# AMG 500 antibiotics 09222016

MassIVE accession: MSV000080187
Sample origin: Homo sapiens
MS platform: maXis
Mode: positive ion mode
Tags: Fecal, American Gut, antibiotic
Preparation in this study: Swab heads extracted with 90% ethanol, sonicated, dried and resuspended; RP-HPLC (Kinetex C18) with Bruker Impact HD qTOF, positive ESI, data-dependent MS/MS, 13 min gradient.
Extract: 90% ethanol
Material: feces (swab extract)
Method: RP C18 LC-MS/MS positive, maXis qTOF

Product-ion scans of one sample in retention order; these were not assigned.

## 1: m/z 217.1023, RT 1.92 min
217.103, 77
207.023, 12
195.022, 8
187.145, 7
166.930, 5
153.015, 10
148.985, 9
146.007, 4
144.083, 100
143.074, 6
133.929, 10
96.042, 8
84.963, 7

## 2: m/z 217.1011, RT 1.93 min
217.105, 55
193.112, 3
179.091, 8
179.054, 7
169.978, 3
154.063, 8
145.079, 6
144.083, 100
97.079, 14
84.960, 8
83.082, 10
79.881, 4

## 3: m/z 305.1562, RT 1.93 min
305.155, 100
303.154, 12
293.168, 8
286.108, 7
282.879, 9
281.869, 7
278.884, 7
275.109, 9
275.062, 11
264.904, 7
263.910, 26
246.894, 15
245.137, 13
239.002, 10
233.008, 14
195.011, 9
186.150, 9
158.161, 11
156.996, 8
149.089, 13
145.099, 9
123.070, 8

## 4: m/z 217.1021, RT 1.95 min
217.103, 69
156.076, 12
155.059, 9
151.028, 10
145.065, 14
144.082, 100
136.077, 13
125.988, 9
121.974, 7
120.983, 8
86.026, 11

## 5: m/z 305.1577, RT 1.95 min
305.158, 100
287.100, 7
264.901, 9
260.146, 11
247.121, 10
236.995, 9
230.118, 16
207.056, 7
202.977, 12
200.035, 7
198.889, 7
193.076, 8
190.084, 12
173.099, 7
171.117, 8
170.939, 10
166.931, 9
159.156, 10
141.066, 12
125.957, 8
122.070, 10
87.041, 9

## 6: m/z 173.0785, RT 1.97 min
173.078, 100
162.007, 16
154.970, 13
153.982, 7
151.939, 12
150.015, 22
149.966, 8
149.941, 16
148.938, 4
135.938, 12
132.003, 9
126.926, 16
102.972, 13
97.969, 5
84.957, 8

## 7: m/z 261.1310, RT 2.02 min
261.131, 100
259.123, 10
244.148, 13
236.054, 5
218.964, 8
216.939, 9
214.937, 10
210.919, 5
193.075, 13
183.111, 8
180.054, 6
177.092, 15
175.089, 6
173.082, 8
165.045, 14
147.007, 9
141.114, 8
140.144, 12
120.081, 9
87.100, 9
87.047, 8
84.043, 6

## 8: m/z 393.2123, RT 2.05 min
393.212, 100
391.202, 12
364.925, 7
364.239, 7
347.183, 22
347.148, 8
346.208, 10
329.199, 8
311.185, 10
261.080, 8
258.094, 10
247.142, 9
244.124, 10
208.007, 9
206.088, 7
197.056, 8
193.126, 9
173.015, 12
165.009, 7
154.008, 9
116.981, 7
109.030, 9

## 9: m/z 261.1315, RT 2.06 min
261.130, 100
244.166, 9
243.182, 11
241.917, 8
235.975, 9
232.028, 8
225.149, 7
218.086, 7
210.975, 9
205.102, 10
197.059, 7
180.043, 14
179.041, 10
175.999, 10
168.925, 9
168.069, 11
163.023, 7
147.113, 10
134.083, 14
129.101, 7
84.085, 10
82.026, 14

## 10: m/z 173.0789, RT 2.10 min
173.077, 100
167.948, 5
150.017, 8
149.939, 21
143.992, 7
132.103, 7
132.005, 13
130.967, 7
116.071, 5
111.083, 6
97.069, 9
86.099, 12
84.960, 7
84.079, 5

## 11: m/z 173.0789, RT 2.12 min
173.082, 100
167.957, 13
156.115, 9
155.110, 15
150.015, 22
131.924, 12
130.965, 9
128.102, 12
128.031, 8
122.019, 12
116.068, 12
113.939, 8
109.099, 9
108.082, 10
99.007, 15
95.087, 8
89.934, 10
87.043, 11
86.096, 21
85.066, 10
84.959, 14
83.087, 10

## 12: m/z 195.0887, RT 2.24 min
195.087, 100
189.048, 2
179.064, 3
150.093, 2
147.090, 2
146.060, 2
145.972, 2
138.068, 26
136.047, 2
135.053, 2
130.108, 2
124.983, 1
123.044, 2
121.070, 3
110.077, 2
107.048, 2
97.042, 3
95.087, 2
86.096, 2
84.079, 2
84.067, 3
83.062, 2

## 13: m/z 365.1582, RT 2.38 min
365.158, 79
363.162, 100
349.152, 2
346.129, 2
305.157, 14
291.167, 3
261.139, 2
259.212, 2
222.143, 2
217.155, 2
212.065, 3
179.124, 2
179.075, 2
171.078, 2
167.046, 2
166.087, 4
160.076, 2
152.838, 2
150.093, 2
138.094, 2
118.073, 2
83.051, 2

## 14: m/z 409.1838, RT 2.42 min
409.184, 100
407.190, 57
406.885, 1
405.859, 1
350.185, 1
349.183, 10
341.233, 1
320.135, 1
277.115, 1
261.162, 1
257.121, 1
228.982, 1
212.170, 1
205.090, 1
170.098, 1
161.107, 1
156.086, 1
152.104, 1
149.074, 1
146.082, 1

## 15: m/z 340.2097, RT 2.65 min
320.181, 4
221.137, 3
219.116, 3
196.099, 4
192.101, 3
190.121, 4
177.113, 17
168.096, 4
161.106, 3
155.099, 7
146.096, 10
138.129, 4
134.090, 11
133.087, 72
124.082, 24
111.075, 9
107.072, 3
102.068, 22
90.064, 8
89.060, 100
87.045, 5
80.055, 13

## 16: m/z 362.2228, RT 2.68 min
360.144, 4
343.206, 4
221.139, 10
216.122, 4
201.104, 4
178.121, 7
177.112, 20
168.107, 7
155.100, 5
147.066, 4
146.095, 9
142.092, 6
137.063, 4
134.090, 8
133.087, 46
124.082, 17
121.062, 4
102.068, 29
89.061, 100
87.045, 11
81.036, 4
80.055, 22

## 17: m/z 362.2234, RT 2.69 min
360.247, 8
360.148, 14
343.209, 13
315.179, 7
243.083, 7
221.138, 12
193.054, 15
177.111, 31
177.055, 10
146.095, 15
145.066, 10
134.089, 8
133.085, 70
130.066, 7
124.080, 15
107.071, 12
102.069, 23
90.064, 10
89.060, 100
87.045, 14
86.099, 7
80.055, 19

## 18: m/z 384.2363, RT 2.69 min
382.201, 7
382.131, 4
381.700, 9
349.171, 4
221.138, 9
218.093, 5
212.070, 4
177.112, 26
175.097, 3
164.106, 4
155.101, 6
146.089, 5
144.075, 6
133.086, 76
131.068, 6
124.082, 21
111.073, 8
102.069, 12
90.064, 6
89.061, 100
87.047, 8
80.055, 23

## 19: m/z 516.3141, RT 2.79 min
514.261, 4
514.198, 5
513.273, 8
265.160, 4
221.136, 4
193.049, 12
177.113, 30
175.098, 6
166.091, 13
164.105, 5
155.101, 21
149.022, 8
146.098, 10
144.076, 10
133.087, 67
131.068, 9
124.081, 14
107.069, 6
102.069, 6
89.061, 100
87.045, 12
80.057, 18

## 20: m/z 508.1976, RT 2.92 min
508.198, 100
286.118, 5
285.113, 22
253.088, 25
238.065, 4
236.092, 11
227.090, 4
225.091, 9
221.059, 4
210.067, 4
177.054, 15
165.070, 4
162.064, 4
161.061, 18
145.029, 16
144.080, 3
137.060, 8
133.087, 10
124.083, 3
117.035, 8
102.072, 3
89.061, 6

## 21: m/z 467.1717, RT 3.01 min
465.213, 9
464.207, 11
273.112, 9
270.110, 4
179.061, 3
178.060, 9
177.055, 100
162.027, 3
157.103, 3
156.077, 3
149.059, 4
146.036, 4
145.100, 3
145.029, 45
137.061, 3
131.084, 3
119.087, 2
117.033, 11
107.050, 2
89.060, 5
83.085, 3
81.036, 5

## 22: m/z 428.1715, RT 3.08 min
428.174, 91
426.296, 5
426.241, 8
382.174, 5
366.166, 5
301.218, 5
281.230, 4
278.102, 11
216.141, 4
185.062, 13
178.060, 18
177.054, 91
168.084, 4
149.062, 7
146.034, 4
145.028, 32
139.052, 7
137.060, 100
131.051, 5
122.037, 10
121.065, 7
117.033, 10

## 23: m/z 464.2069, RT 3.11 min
464.208, 29
462.267, 3
462.187, 3
446.189, 3
445.295, 4
427.281, 2
409.276, 2
289.161, 4
288.156, 12
221.079, 3
178.059, 9
177.054, 100
173.061, 2
153.038, 2
149.060, 16
146.034, 3
145.029, 38
134.038, 5
133.089, 2
117.035, 22
114.050, 2
81.071, 2

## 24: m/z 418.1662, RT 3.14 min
418.165, 100
416.236, 5
402.237, 5
294.112, 7
280.097, 5
266.117, 7
262.082, 7
258.091, 5
250.088, 6
237.077, 8
234.091, 10
228.108, 5
218.077, 9
214.095, 5
208.077, 7
206.099, 6
196.076, 8
168.082, 6
167.075, 6
161.065, 5
143.082, 5
137.059, 33

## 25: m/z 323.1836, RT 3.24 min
323.180, 100
321.268, 10
321.234, 8
315.160, 9
293.685, 9
223.094, 7
206.118, 9
183.131, 10
182.084, 9
178.139, 8
171.138, 12
168.092, 9
163.084, 9
143.084, 11
131.087, 7
121.063, 7
117.058, 10
116.063, 8
115.055, 17
95.087, 13
91.057, 7
83.052, 8

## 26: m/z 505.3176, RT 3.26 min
503.310, 100
503.252, 44
488.308, 72
487.298, 79
451.299, 36
386.261, 37
371.255, 53
205.156, 51
201.162, 36
177.056, 82
159.117, 59
153.092, 42
147.117, 37
145.101, 52
143.089, 37
135.118, 46
132.100, 51
121.102, 41
99.043, 98
93.072, 44
86.097, 49
79.054, 57

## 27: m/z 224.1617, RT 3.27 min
224.160, 100
219.916, 9
214.983, 11
212.971, 14
209.015, 21
208.169, 67
201.133, 22
195.117, 12
194.995, 14
191.000, 20
180.138, 14
178.963, 11
177.055, 91
163.034, 11
151.080, 8
149.061, 9
145.029, 18
129.051, 16
122.047, 6
113.961, 9
93.071, 14

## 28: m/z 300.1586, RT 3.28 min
298.119, 13
262.326, 12
216.073, 21
215.070, 100
197.059, 48
188.075, 11
187.114, 12
187.076, 34
179.140, 10
170.067, 18
169.065, 69
159.075, 13
147.050, 11
141.069, 86
131.050, 17
131.020, 12
118.071, 11
115.056, 39
112.077, 35
111.084, 11
103.056, 15
84.082, 18

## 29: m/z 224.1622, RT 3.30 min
224.160, 100
209.013, 14
206.135, 8
189.165, 8
177.053, 53
165.130, 12
163.154, 17
145.028, 21
117.036, 12
115.052, 11
110.061, 13
109.104, 12
86.061, 16
81.071, 12

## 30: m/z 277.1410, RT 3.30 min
277.143, 100
275.193, 23
260.179, 6
260.133, 6
259.973, 5
259.169, 24
258.168, 5
257.181, 5
254.182, 7
251.079, 6
245.181, 5
216.031, 7
193.097, 8
176.994, 5
172.118, 7
157.077, 6
145.049, 6
117.071, 5
116.057, 5
105.074, 6
98.102, 5
84.080, 5
